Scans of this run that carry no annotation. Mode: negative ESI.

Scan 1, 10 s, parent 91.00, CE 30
65.014[1000].

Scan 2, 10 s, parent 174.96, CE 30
174.956[87] 146.961[1000] 118.966[118].

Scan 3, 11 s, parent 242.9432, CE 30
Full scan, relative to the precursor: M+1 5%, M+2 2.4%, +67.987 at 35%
174.956[1000] 170.921[41] 146.961[769].

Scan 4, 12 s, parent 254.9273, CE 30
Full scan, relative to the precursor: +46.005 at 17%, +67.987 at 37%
238.130[44] 200.911[170] 186.941[1000] 186.866[56] 185.843[45] 158.944[45] 143.939[77] 142.012[43] 124.984[209] 118.015[51] 112.985[58] 78.959[401] 59.992[41].

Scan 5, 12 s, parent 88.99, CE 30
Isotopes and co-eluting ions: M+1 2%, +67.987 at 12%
88.988[629] 60.992[1000].

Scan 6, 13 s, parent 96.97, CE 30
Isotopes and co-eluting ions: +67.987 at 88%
96.969[194] 78.958[1000].

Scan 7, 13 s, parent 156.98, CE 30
96.969[41] 89.024[72] 88.988[1000] 84.990[346] 60.992[106].

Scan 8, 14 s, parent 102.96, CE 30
74.961[80] 74.024[76] 65.998[46] 59.013[1000] 57.034[86].

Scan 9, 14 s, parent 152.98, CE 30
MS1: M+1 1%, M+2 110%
152.978[238] 108.989[1000] 64.998[163].

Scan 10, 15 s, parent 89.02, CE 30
60.992[1000].

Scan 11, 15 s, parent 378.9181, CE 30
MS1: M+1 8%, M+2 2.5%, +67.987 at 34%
174.956[1000] 146.961[70].

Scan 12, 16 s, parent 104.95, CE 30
83.220[855] 56.355[941] 56.352[1000].

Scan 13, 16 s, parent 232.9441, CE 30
164.957[219] 164.927[562] 160.918[240] 136.933[200] 116.983[46] 104.928[121] 103.920[74] 96.969[1000] 78.958[82].

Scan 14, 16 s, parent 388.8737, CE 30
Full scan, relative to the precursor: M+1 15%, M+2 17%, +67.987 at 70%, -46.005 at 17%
379.354[45] 184.951[68] 174.956[1000] 171.018[52] 146.961[197] 89.896[42] 85.054[45] 54.040[43].

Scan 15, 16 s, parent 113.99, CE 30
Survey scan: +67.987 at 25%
84.990[69] 68.995[1000].

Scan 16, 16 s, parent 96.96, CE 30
96.960[290] 78.958[1000].

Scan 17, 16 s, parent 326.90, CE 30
190.928[157] 146.939[1000] 102.948[377].

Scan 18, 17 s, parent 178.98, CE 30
178.978[223] 150.954[596] 134.988[1000] 134.968[292] 90.998[209] 88.988[264] 71.013[47].

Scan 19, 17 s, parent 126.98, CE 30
126.980[142] 114.952[133] 100.004[43] 82.989[1000].

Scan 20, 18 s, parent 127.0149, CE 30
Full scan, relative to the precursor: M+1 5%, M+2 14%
127.015[375] 114.952[209] 100.004[40] 98.984[97] 82.989[1000].

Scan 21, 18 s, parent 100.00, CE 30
100.004[1000] 78.958[12] 72.992[230] 71.013[15] 57.034[11] 55.018[15].

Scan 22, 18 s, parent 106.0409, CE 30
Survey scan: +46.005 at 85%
106.041[1000] 65.014[210].

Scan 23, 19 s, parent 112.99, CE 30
84.991[74] 68.995[1000].

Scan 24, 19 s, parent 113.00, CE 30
112.999[142] 84.990[63] 68.995[1000].

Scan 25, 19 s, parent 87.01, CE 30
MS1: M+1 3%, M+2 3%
87.008[1000] 72.071[28] 63.505[31] 59.013[35].

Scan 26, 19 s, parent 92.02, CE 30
65.014[1000].

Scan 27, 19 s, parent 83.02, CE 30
51.052[1000].

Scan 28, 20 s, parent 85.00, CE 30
85.004[1000] 72.782[28] 66.313[28] 57.993[60] 55.667[28].

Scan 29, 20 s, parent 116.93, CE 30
116.928[1000] 99.925[152] 74.024[37] 73.029[151] 72.009[81] 71.094[21] 71.054[23] 60.992[30].

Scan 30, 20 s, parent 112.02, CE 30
84.990[68] 68.995[1000].

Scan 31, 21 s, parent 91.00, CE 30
65.014[1000].

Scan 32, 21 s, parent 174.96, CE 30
174.956[88] 146.961[1000] 118.966[122].

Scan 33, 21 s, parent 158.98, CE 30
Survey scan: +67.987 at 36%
158.978[48] 131.985[125] 130.984[1000] 102.989[356].

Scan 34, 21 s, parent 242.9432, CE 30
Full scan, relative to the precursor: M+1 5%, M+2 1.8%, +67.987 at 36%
174.956[1000] 170.922[45] 146.961[809].

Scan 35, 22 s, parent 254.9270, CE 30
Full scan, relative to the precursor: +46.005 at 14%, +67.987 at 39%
208.933[54] 200.911[144] 186.940[1000] 124.984[54] 78.959[366].

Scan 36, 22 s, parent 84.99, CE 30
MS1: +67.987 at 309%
61.929[452] 57.993[1000] 50.073[381].

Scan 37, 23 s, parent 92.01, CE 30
65.014[1000].

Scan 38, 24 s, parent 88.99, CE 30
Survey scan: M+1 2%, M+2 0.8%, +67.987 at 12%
88.988[599] 60.992[1000].

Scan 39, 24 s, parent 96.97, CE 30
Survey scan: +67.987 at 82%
96.969[201] 78.958[1000].

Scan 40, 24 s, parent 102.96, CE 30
74.961[133] 74.024[56] 65.998[124] 59.013[1000] 57.034[57].

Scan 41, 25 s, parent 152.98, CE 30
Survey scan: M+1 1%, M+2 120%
152.978[223] 108.989[1000] 108.968[57] 64.998[185].

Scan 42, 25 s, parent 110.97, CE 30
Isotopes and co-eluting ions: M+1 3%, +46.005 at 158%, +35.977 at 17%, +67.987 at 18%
70.102[408] 68.023[497] 68.014[859] 67.018[1000] 66.994[732] 65.998[716].

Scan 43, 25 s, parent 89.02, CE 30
60.992[1000].

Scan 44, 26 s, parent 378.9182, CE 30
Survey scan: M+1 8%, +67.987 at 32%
174.956[1000] 146.962[69].

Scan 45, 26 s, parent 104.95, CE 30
92.582[1000] 76.959[830] 58.633[849].

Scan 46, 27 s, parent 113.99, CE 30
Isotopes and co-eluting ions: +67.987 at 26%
84.990[61] 68.995[1000].

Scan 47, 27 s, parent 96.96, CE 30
96.960[293] 78.958[1000].

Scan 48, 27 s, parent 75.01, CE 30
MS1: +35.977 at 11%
75.008[1000] 72.992[33] 59.868[11].

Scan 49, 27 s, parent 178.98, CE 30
178.978[264] 158.951[61] 150.954[571] 134.988[1000] 134.968[347] 90.998[172] 88.988[350] 71.013[40] 59.013[48].

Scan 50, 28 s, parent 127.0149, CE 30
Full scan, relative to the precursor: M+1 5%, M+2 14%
127.015[357] 114.952[68] 82.989[1000].

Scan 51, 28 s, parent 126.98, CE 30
126.979[143] 114.952[103] 98.984[53] 82.989[1000].

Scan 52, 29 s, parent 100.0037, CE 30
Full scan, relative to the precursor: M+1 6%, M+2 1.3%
100.004[1000] 72.992[333] 71.013[13].

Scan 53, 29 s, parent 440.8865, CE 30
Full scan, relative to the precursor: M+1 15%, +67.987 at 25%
426.918[85] 337.049[83] 326.278[78] 304.915[91] 278.906[144] 246.968[70] 231.941[76] 174.956[1000] 78.958[76].

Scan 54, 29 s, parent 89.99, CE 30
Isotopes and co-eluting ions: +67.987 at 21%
89.991[43] 60.992[1000].

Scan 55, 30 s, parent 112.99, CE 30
84.990[59] 68.995[1000].

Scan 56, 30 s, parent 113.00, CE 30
112.999[137] 84.990[66] 68.995[1000].

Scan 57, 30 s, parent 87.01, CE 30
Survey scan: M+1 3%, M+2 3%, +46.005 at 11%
87.008[1000] 85.135[31] 80.200[34] 59.013[70].

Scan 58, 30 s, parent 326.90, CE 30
190.928[153] 146.939[1000] 102.948[423].

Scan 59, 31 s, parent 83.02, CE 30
81.497[916] 65.366[1000] 56.528[921].

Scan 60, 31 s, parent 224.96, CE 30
156.975[54] 89.024[42] 88.988[1000] 84.990[426].

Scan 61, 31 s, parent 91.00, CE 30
86.354[92] 84.054[92] 72.158[113] 65.014[1000] 54.591[89].

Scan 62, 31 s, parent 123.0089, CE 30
123.009[1000] 95.013[792] 90.066[90].

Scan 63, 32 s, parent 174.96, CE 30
174.956[91] 146.961[1000] 118.966[118].

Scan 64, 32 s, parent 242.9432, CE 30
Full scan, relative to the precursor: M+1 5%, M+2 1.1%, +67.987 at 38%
174.956[1000] 170.922[44] 146.961[811].

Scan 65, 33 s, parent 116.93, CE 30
116.928[1000] 110.137[18] 99.925[129] 98.024[23] 75.008[23] 74.024[36] 73.029[146] 72.008[42] 60.992[74] 59.013[20].

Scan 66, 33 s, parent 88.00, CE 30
60.992[1000].

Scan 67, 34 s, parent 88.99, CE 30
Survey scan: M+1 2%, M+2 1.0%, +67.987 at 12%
88.988[658] 60.992[1000].

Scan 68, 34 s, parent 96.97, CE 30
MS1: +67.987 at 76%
96.969[187] 78.958[1000].

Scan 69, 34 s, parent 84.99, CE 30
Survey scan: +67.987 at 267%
81.049[862] 57.992[1000].

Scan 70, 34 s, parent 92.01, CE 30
66.009[42] 65.014[1000].

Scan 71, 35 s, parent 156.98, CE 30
89.024[58] 88.988[1000] 84.990[364] 60.992[97].

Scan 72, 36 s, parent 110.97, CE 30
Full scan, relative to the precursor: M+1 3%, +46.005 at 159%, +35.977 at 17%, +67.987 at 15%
103.930[515] 83.013[581] 68.013[765] 67.018[876] 66.994[1000] 58.920[483] 55.018[577].

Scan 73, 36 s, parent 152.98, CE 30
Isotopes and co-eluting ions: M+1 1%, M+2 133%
152.978[214] 108.989[1000] 98.984[44] 64.998[128].

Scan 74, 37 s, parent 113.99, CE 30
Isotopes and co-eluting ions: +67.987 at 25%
102.988[315] 84.990[52] 68.995[1000].

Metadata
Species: Zea mays
Acquired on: Thermo Q Exactive Orbitrap
Run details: time: 16 days after pollination; material: Maize kernel; treatment: control temperature (normal day / normal night); method: negative mode; chromatography: Reversed phase; ACE Excel 2 C18-PFP (100 x 2.1mm, 2um)
Study: 2014 Biotron Experiment Metabolites
Accession: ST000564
